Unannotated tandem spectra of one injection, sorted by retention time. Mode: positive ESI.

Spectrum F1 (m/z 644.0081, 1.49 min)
intense, > 50 %:
644.017
moderate, 15–50 %:
457.210, 642.298
faint, ≤ 15 %:
147.075, 170.075, 271.046, 273.119, 274.137, 320.109, 343.116, 346.068, 355.098, 359.672, 371.243, 382.129, 383.020, 404.136, 436.136, 501.417, 527.193, 545.328, 641.306

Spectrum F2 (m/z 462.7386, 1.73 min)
intense, > 50 %:
136.077, 215.136, 240.136
moderate, 15–50 %:
84.080, 86.095, 91.054, 107.046, 115.037, 129.100, 137.079, 171.077, 181.095, 197.127, 203.097, 216.142, 239.148, 276.095, 307.138, 343.238, 421.217, 436.221, 437.208

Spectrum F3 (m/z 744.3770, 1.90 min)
intense, > 50 %:
476.218, 660.333, 690.353
moderate, 15–50 %:
174.092, 215.146, 237.120, 324.198, 325.197, 430.209, 454.229, 582.328, 661.335, 672.334, 691.342, 726.365, 742.381, 744.378
faint, ≤ 15 %:
229.098, 348.153, 349.144, 421.238, 504.745

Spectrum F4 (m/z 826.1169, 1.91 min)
intense, > 50 %:
622.029
moderate, 15–50 %:
188.071, 623.029
faint, ≤ 15 %:
146.058, 189.076, 205.097

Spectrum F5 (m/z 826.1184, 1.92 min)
intense, > 50 %:
622.028
moderate, 15–50 %:
188.071, 623.030
faint, ≤ 15 %:
146.059, 189.074, 205.096, 206.100, 540.005, 624.030

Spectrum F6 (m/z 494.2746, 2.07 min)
intense, > 50 %:
230.139
moderate, 15–50 %:
86.095, 120.082, 150.091, 152.111, 164.104, 194.116, 212.128, 231.142, 248.146, 263.179, 293.192, 311.191, 326.214, 339.189, 410.230
faint, ≤ 15 %:
110.061, 182.120, 187.109, 188.073, 233.125, 291.164

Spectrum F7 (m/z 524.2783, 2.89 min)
intense, > 50 %:
171.150, 425.209, 425.712
moderate, 15–50 %:
199.146, 376.684, 377.185, 426.211
faint, ≤ 15 %:
86.096, 120.080, 167.120, 172.152, 217.136, 245.122, 267.096, 320.169, 358.211, 360.681, 395.154, 486.267, 508.238, 509.245, 521.281

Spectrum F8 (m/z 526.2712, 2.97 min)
intense, > 50 %:
229.155
moderate, 15–50 %:
155.082, 217.133, 245.130, 341.151, 343.163, 361.176, 371.161, 383.230, 389.171, 399.201
faint, ≤ 15 %:
86.097, 127.086, 183.149, 216.124, 230.157, 286.174, 302.151, 313.153, 325.156, 353.154, 379.189

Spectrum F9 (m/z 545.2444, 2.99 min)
intense, > 50 %:
244.129, 263.140, 360.194, 407.678, 413.679, 464.220, 503.727, 518.224, 518.732
moderate, 15–50 %:
86.098, 229.159, 392.157, 428.684, 446.686, 448.693, 461.687, 464.718, 485.220, 485.727, 503.224, 527.238, 527.746

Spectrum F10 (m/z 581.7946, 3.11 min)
intense, > 50 %:
171.151, 532.262, 532.762, 581.794
moderate, 15–50 %:
86.097, 199.140, 229.153, 342.186, 397.215, 410.710, 424.683, 433.190, 433.699, 444.722, 468.251, 482.724, 483.234, 509.257, 509.755, 523.254, 524.257, 573.284

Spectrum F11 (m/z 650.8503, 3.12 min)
intense, > 50 %:
230.115
moderate, 15–50 %:
201.124, 300.192, 337.224, 365.220
faint, ≤ 15 %:
136.076, 155.082, 173.128, 183.151, 202.126, 213.086, 217.134, 231.116, 244.128, 245.127, 301.195, 366.227, 399.202, 463.253, 581.344, 594.324, 609.338

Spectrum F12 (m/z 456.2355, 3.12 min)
intense, > 50 %:
136.075
moderate, 15–50 %:
235.143
faint, ≤ 15 %:
86.095, 120.084, 141.101, 217.136, 219.149, 229.152, 247.144, 263.141, 318.183, 319.654, 324.011, 380.141, 383.230, 384.233, 394.189, 405.210, 406.214, 428.521, 439.191, 441.214

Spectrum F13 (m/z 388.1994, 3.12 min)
intense, > 50 %:
171.148, 368.668
moderate, 15–50 %:
197.127, 199.150, 217.133, 235.049, 257.079, 294.928, 297.144, 320.146, 332.156, 353.664, 359.917, 361.660, 367.669, 369.672, 384.663
faint, ≤ 15 %:
120.081, 175.957, 203.013, 314.906, 350.117

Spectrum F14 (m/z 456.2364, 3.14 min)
intense, > 50 %:
136.075
moderate, 15–50 %:
229.155, 235.144
faint, ≤ 15 %:
86.095, 91.053, 116.070, 120.082, 137.079, 147.043, 155.069, 199.183, 217.134, 235.090, 291.071, 292.127, 316.165, 325.166, 365.879, 383.246, 405.220, 421.190, 439.188

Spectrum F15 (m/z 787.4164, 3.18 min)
intense, > 50 %:
230.116, 245.112
moderate, 15–50 %:
119.082, 213.090, 331.161, 395.267, 622.344, 707.413, 725.420, 787.407
faint, ≤ 15 %:
129.101, 195.078, 197.129, 202.117, 285.159, 296.192, 622.835, 644.344, 708.420, 747.406, 750.348, 756.834

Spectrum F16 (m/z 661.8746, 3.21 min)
intense, > 50 %:
245.114
moderate, 15–50 %:
86.096, 397.244, 496.311, 583.326
faint, ≤ 15 %:
84.043, 120.082, 197.132, 201.117, 215.138, 243.138, 296.203, 298.173, 345.719, 355.159, 369.248, 398.244, 455.272, 468.317, 472.286, 584.319, 593.365

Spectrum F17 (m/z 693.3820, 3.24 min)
intense, > 50 %:
344.181
moderate, 15–50 %:
86.098, 101.071, 110.069, 120.078, 227.108, 278.154, 382.200, 426.700, 583.328, 584.321, 588.790, 622.039
faint, ≤ 15 %:
175.975, 213.136, 244.129, 245.100, 255.154, 328.860, 406.231, 455.275, 570.662

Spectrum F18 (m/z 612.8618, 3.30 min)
intense, > 50 %:
171.148, 199.144, 227.104, 245.115, 342.178, 344.178
moderate, 15–50 %:
86.097, 171.081, 197.129, 199.109, 209.093, 228.109, 229.158, 325.192, 345.182, 355.158, 455.261, 456.262, 486.278, 538.290, 583.324, 584.324

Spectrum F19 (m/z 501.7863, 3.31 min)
intense, > 50 %:
229.155
moderate, 15–50 %:
136.075, 155.081, 185.165, 213.159, 217.134, 245.128, 261.123, 286.176, 383.227, 399.207
faint, ≤ 15 %:
86.096, 183.157, 186.172, 214.166, 230.156, 233.130, 268.162, 302.150, 310.215, 376.223, 384.233

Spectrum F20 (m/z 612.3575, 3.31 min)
intense, > 50 %:
199.145, 227.102, 245.115, 344.185, 583.330
moderate, 15–50 %:
171.150, 173.126, 197.125, 199.112, 201.118, 229.127, 229.157, 242.148, 342.190, 355.160, 395.271, 427.265, 455.262, 539.953, 541.311, 555.329, 584.333

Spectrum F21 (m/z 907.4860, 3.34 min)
intense, > 50 %:
344.181
moderate, 15–50 %:
583.321
faint, ≤ 15 %:
86.094, 189.085, 227.108, 229.119, 327.207, 342.175, 345.187, 439.184, 559.834, 584.336, 589.305, 725.423, 734.386, 740.165, 764.858, 833.420, 834.444, 869.467, 887.484, 888.474

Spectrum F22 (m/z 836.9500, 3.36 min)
intense, > 50 %:
230.114, 344.182, 360.195, 672.372
moderate, 15–50 %:
247.141, 296.197, 313.149, 331.162, 332.168, 345.182, 608.346, 725.411, 836.944
faint, ≤ 15 %:
119.080, 169.135, 287.137, 671.815, 671.869, 713.398, 726.425, 795.779, 827.955

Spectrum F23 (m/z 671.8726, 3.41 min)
intense, > 50 %:
169.133, 197.128, 296.198
moderate, 15–50 %:
297.197, 367.269, 395.268, 671.871
faint, ≤ 15 %:
87.094, 198.135, 246.102, 267.145, 311.080, 320.190, 333.065, 341.190, 385.054, 426.214, 429.072, 438.490, 474.732, 557.029, 662.863

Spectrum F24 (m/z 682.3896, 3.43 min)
intense, > 50 %:
360.195
moderate, 15–50 %:
263.140, 340.164, 361.193
faint, ≤ 15 %:
79.053, 211.146, 264.151, 271.107, 339.168, 342.187, 375.707, 425.249, 431.132, 454.245, 459.259, 502.811, 594.269, 604.655, 630.828, 632.382, 653.359, 654.361

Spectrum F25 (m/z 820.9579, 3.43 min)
intense, > 50 %:
360.195, 707.398, 707.891
moderate, 15–50 %:
200.139, 230.114, 263.144, 344.185, 361.199, 708.397
faint, ≤ 15 %:
86.097, 165.054, 183.108, 197.120, 213.099, 229.154, 244.128, 284.147, 633.668, 660.748, 691.848, 708.905, 765.567

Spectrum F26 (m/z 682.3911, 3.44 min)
intense, > 50 %:
360.193
moderate, 15–50 %:
129.101, 169.135, 226.119, 263.139, 296.192, 361.193, 395.269
faint, ≤ 15 %:
86.095, 155.115, 197.136, 295.152, 299.178, 340.160, 362.200, 431.252, 453.243, 454.238, 459.259, 620.837, 653.370, 680.304

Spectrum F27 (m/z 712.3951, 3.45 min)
intense, > 50 %:
245.112
moderate, 15–50 %:
120.080, 212.139, 226.117, 227.105, 264.143, 323.178, 331.171, 342.180, 355.192, 360.191, 428.206, 428.236, 496.308, 496.788, 583.319, 584.325, 633.383, 684.368, 684.782
faint, ≤ 15 %:
229.121, 572.819

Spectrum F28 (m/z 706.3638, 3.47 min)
intense, > 50 %:
230.114
moderate, 15–50 %:
86.097, 183.147, 200.140, 213.091, 231.114, 365.218, 383.234, 411.223, 412.223, 594.325, 609.341, 610.341, 644.010, 704.040
faint, ≤ 15 %:
127.038, 175.114, 337.226, 344.175, 600.066, 621.976, 670.575

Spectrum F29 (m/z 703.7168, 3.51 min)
intense, > 50 %:
200.139, 228.135, 245.114, 644.013
moderate, 15–50 %:
86.097, 155.117, 183.147, 230.114, 411.229, 425.205, 425.712, 584.318, 594.323
faint, ≤ 15 %:
155.079, 326.183, 337.237, 368.700, 586.797, 593.912, 633.013, 638.353, 674.337

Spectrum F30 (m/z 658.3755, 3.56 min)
intense, > 50 %:
245.116
moderate, 15–50 %:
227.103, 342.180, 344.178, 455.264, 457.271, 522.321, 583.322, 602.034, 649.349
faint, ≤ 15 %:
119.052, 136.072, 172.076, 188.103, 406.818, 452.064, 473.297, 497.293, 529.100, 573.357, 626.308, 655.142

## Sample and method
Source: Cutibacterium acnes
MS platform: maXis
This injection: material: bacterial culture; extract: methanol; strain: Propionibacterium acnes HL059PA2; method: polar C18 reverse phase, positive ESI, maXis Q-ToF; time: 72 h anaerobic incubation; medium: reinforced clostridial medium with bile salts
Dataset: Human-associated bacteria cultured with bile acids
